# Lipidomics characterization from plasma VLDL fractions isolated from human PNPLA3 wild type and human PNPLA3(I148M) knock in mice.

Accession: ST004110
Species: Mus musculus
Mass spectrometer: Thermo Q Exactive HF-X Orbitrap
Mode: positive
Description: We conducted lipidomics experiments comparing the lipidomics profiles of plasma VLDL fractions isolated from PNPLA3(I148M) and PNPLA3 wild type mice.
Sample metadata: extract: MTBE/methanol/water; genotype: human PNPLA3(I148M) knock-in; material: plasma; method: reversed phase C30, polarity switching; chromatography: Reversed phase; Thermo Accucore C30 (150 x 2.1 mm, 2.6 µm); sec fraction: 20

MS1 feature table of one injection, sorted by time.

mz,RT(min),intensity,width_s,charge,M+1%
717.6143,16.14,1.6e5,72,-,-
279.1574,16.14,1.6e5,68,-,-
305.1572,16.14,1.1e5,14,-,-
224.8978,16.14,1.1e5,6,-,-
587.5491,16.16,4.8e5,9,-,-
535.5023,16.16,1.9e5,155,-,-
790.5888,16.16,1.3e5,28,-,-
369.3506,16.16,1.2e5,4,-,-
353.2295,16.16,1.1e5,19,-,-
335.2190,16.16,1.1e5,49,-,-
689.6438,16.16,1.1e5,42,-,-
859.2517,16.17,2.2e5,5,1,69
266.1384,16.19,1.1e5,9,-,-
245.1360,16.19,1.0e5,17,-,-
226.0121,16.20,1.7e5,163,-,-
405.1256,16.20,1.4e5,81,-,-
243.0194,16.20,1.3e5,40,-,-
432.2381,16.20,1.3e5,17,-,-
430.3643,16.20,1.3e5,31,-,-
421.3520,16.22,1.5e5,131,-,-
409.1982,16.22,1.1e5,17,-,-
203.1504,16.22,1.0e5,18,-,-
233.1536,16.22,1.0e5,11,-,-
340.3324,16.22,1.0e5,9,-,-
240.1899,16.23,1.3e5,67,-,-
261.1962,16.23,1.2e5,11,-,-
786.6860,16.23,1.1e5,8,-,-
281.2335,16.23,1.1e5,32,-,-
496.3849,16.25,1.2e5,41,-,-
263.1865,16.25,1.1e5,19,-,-
364.3053,16.26,1.2e5,8,-,-
311.2192,16.26,1.1e5,8,-,-
814.6316,16.28,1.7e5,11,1,51
293.1968,16.28,1.2e5,5,-,-
668.6178,16.29,1.5e5,25,-,-
341.1569,16.29,1.1e5,19,-,-
337.1983,16.29,1.0e5,6,-,-
215.1755,16.30,1.3e5,73,-,-
353.1932,16.30,1.2e5,21,-,-
381.3404,16.33,1.5e5,46,-,-
437.1934,16.33,1.2e5,27,-,-
550.5392,16.35,1.2e5,19,-,-
256.1907,16.36,1.1e5,11,-,-
770.6899,16.38,1.4e5,8,-,-
228.1456,16.38,1.2e5,23,-,-
246.1204,16.38,1.1e5,9,-,-
965.9139,16.38,1.1e5,10,-,-
712.6093,16.39,4.8e5,9,1,40
717.5639,16.39,3.9e5,9,1,35
799.6697,16.39,2.0e5,12,1,53
505.5095,16.41,4.5e5,176,-,-
235.1915,16.41,1.1e5,28,-,-
214.1802,16.42,1.5e5,100,-,-
665.5994,16.42,1.5e5,49,-,-
270.1558,16.42,1.3e5,30,-,-
606.5095,16.44,2.6e5,7,-,-
703.5401,16.44,1.3e5,29,-,-
238.1660,16.44,1.1e5,10,-,-
369.3512,16.45,2.7e5,8,-,-
291.2537,16.45,1.2e5,28,-,-
275.1169,16.45,1.0e5,8,-,-
364.3055,16.47,1.2e5,19,-,-
311.1448,16.47,1.1e5,17,-,-
506.5130,16.48,1.8e5,137,-,-
541.4509,16.48,1.5e5,49,-,-
593.5122,16.48,1.4e5,4,-,-
378.3211,16.48,1.3e5,39,-,-
230.1751,16.48,1.1e5,14,-,-
689.6437,16.48,1.1e5,10,-,-
588.5567,16.50,2.8e5,11,1,43
227.2117,16.50,1.2e5,20,-,-
282.1918,16.50,1.1e5,8,-,-
337.1605,16.50,1.1e5,24,-,-
506.4725,16.51,3.3e5,15,-,-
220.9346,16.51,1.5e5,203,-,-
240.1705,16.51,1.4e5,25,-,-
229.1047,16.51,1.2e5,49,-,-
201.1234,16.53,1.0e5,9,-,-
266.2226,16.55,1.1e5,10,-,-
278.1601,16.55,1.1e5,13,-,-
507.4752,16.57,1.5e5,15,-,-
212.1758,16.57,1.1e5,18,-,-
747.5236,16.57,1.1e5,18,-,-
228.1168,16.58,1.3e5,9,-,-
648.5718,16.60,3.3e5,9,1,53
295.2128,16.60,1.4e5,182,-,-
409.2550,16.60,1.2e5,11,-,-
271.1765,16.60,1.2e5,31,-,-
339.2504,16.60,1.1e5,7,-,-
282.1175,16.60,1.1e5,5,-,-
226.0121,16.61,1.1e5,5,-,-
281.1722,16.63,1.6e5,138,-,-
392.2879,16.63,1.3e5,44,-,-
256.1906,16.63,1.1e5,4,-,-
341.1573,16.63,1.1e5,5,-,-
610.5197,16.64,1.7e5,9,-,-
337.1380,16.66,1.5e5,144,-,-
204.1239,16.66,1.0e5,30,-,-
689.6439,16.67,1.2e5,28,-,-
381.1496,16.69,1.2e5,52,-,-
233.1535,16.69,1.2e5,30,-,-
790.6519,16.70,2.4e5,12,-,-
770.6904,16.70,1.3e5,34,-,-
790.5896,16.70,1.3e5,71,-,-
578.5708,16.70,1.2e5,27,-,-
307.1880,16.70,1.1e5,8,-,-
638.5726,16.72,2.7e5,6,1,63
203.1503,16.72,1.2e5,25,-,-
365.1924,16.72,1.1e5,18,-,-
373.1831,16.73,1.1e5,15,-,-
769.5955,16.75,4.5e5,12,1,53
795.6117,16.75,2.5e5,10,1,53
791.6581,16.75,1.5e5,10,-,-
432.2383,16.75,1.3e5,17,-,-
210.0851,16.75,1.1e5,6,-,-
287.1466,16.76,1.8e5,298,-,-
266.1475,16.76,1.4e5,87,-,-
633.6303,16.76,1.2e5,25,-,-
245.1361,16.76,1.2e5,7,-,-
211.1442,16.76,1.2e5,10,-,-
230.1752,16.76,1.1e5,6,-,-
218.1080,16.76,1.1e5,43,-,-
238.1662,16.76,1.1e5,11,-,-
337.1981,16.76,1.1e5,35,-,-
663.5803,16.76,1.0e5,12,-,-
295.2242,16.78,1.5e5,271,-,-
249.1555,16.78,1.1e5,41,-,-
246.2428,16.78,1.0e5,6,-,-
457.2772,16.81,2.5e5,335,-,-
343.2458,16.81,1.3e5,19,-,-
216.1456,16.81,1.3e5,38,-,-
222.1348,16.81,1.3e5,60,-,-
321.2643,16.81,1.2e5,37,-,-
409.2548,16.81,1.2e5,13,-,-
246.1203,16.81,1.0e5,14,-,-
214.0499,16.82,2.0e5,318,-,-
293.1722,16.82,1.5e5,266,-,-
703.5403,16.82,1.3e5,8,-,-
275.1467,16.82,1.2e5,9,-,-
235.1915,16.82,1.1e5,17,-,-
224.8983,16.82,1.1e5,5,-,-
429.3188,16.84,1.6e5,112,-,-
564.5363,16.84,1.3e5,54,-,-
277.2020,16.84,1.2e5,13,-,-
409.1982,16.84,1.2e5,8,-,-
341.2299,16.84,1.1e5,4,-,-
256.0869,16.85,1.3e5,63,-,-
210.0852,16.85,1.2e5,4,-,-
366.1394,16.85,1.2e5,28,-,-
248.1868,16.85,1.0e5,44,-,-
265.1323,16.85,1.0e5,8,-,-
263.1866,16.86,1.3e5,14,-,-
212.1757,16.86,1.3e5,14,-,-
251.2230,16.86,1.3e5,89,-,-
215.1755,16.86,1.2e5,42,-,-
667.6625,16.86,1.1e5,8,-,-
281.1598,16.89,1.2e5,27,-,-
226.0120,16.91,1.3e5,13,-,-
619.5964,16.91,1.3e5,6,-,-
476.3066,16.91,1.1e5,14,-,-
373.1832,16.92,1.1e5,4,-,-
307.1880,16.94,1.1e5,16,-,-
219.0858,16.95,1.4e5,43,-,-
217.1196,16.95,1.2e5,10,-,-
221.1012,16.97,1.4e5,126,-,-
243.1815,16.97,1.2e5,7,-,-
934.2717,16.98,1.3e5,4,-,-
211.1440,16.98,1.2e5,10,-,-
278.1601,16.98,1.2e5,5,-,-
740.5789,16.98,1.2e5,12,-,-
744.6732,17.01,1.8e5,120,-,-
272.9696,17.01,1.3e5,13,-,-
249.1462,17.01,1.2e5,15,-,-
341.1570,17.01,1.1e5,20,-,-
759.6735,17.01,1.0e5,5,-,-
291.2537,17.03,1.6e5,61,-,-
243.0193,17.03,1.4e5,22,-,-
703.5404,17.03,1.4e5,5,-,-
226.0121,17.03,1.4e5,40,-,-
753.6140,17.03,1.4e5,11,-,-
309.1305,17.03,1.2e5,14,-,-
224.8986,17.03,1.2e5,6,-,-
723.5135,17.03,1.1e5,18,-,-
216.1594,17.04,1.1e5,6,-,-
281.2334,17.04,1.0e5,5,-,-
364.3053,17.06,1.4e5,10,-,-
390.2979,17.06,1.1e5,8,-,-
321.2642,17.06,1.1e5,4,-,-
413.3238,17.07,1.2e5,27,-,-
263.1493,17.09,1.2e5,8,-,-
748.5216,17.09,1.2e5,49,-,-
727.6821,17.09,1.1e5,5,-,-
754.6959,17.10,2.0e5,8,-,-
728.6777,17.10,1.5e5,6,-,-
207.1492,17.10,1.2e5,65,-,-
619.5963,17.10,1.1e5,7,-,-
939.8493,17.12,3.9e5,7,1,69
353.1931,17.12,1.1e5,5,-,-
961.8314,17.13,3.3e5,8,1,78
729.6890,17.13,2.7e5,5,1,72
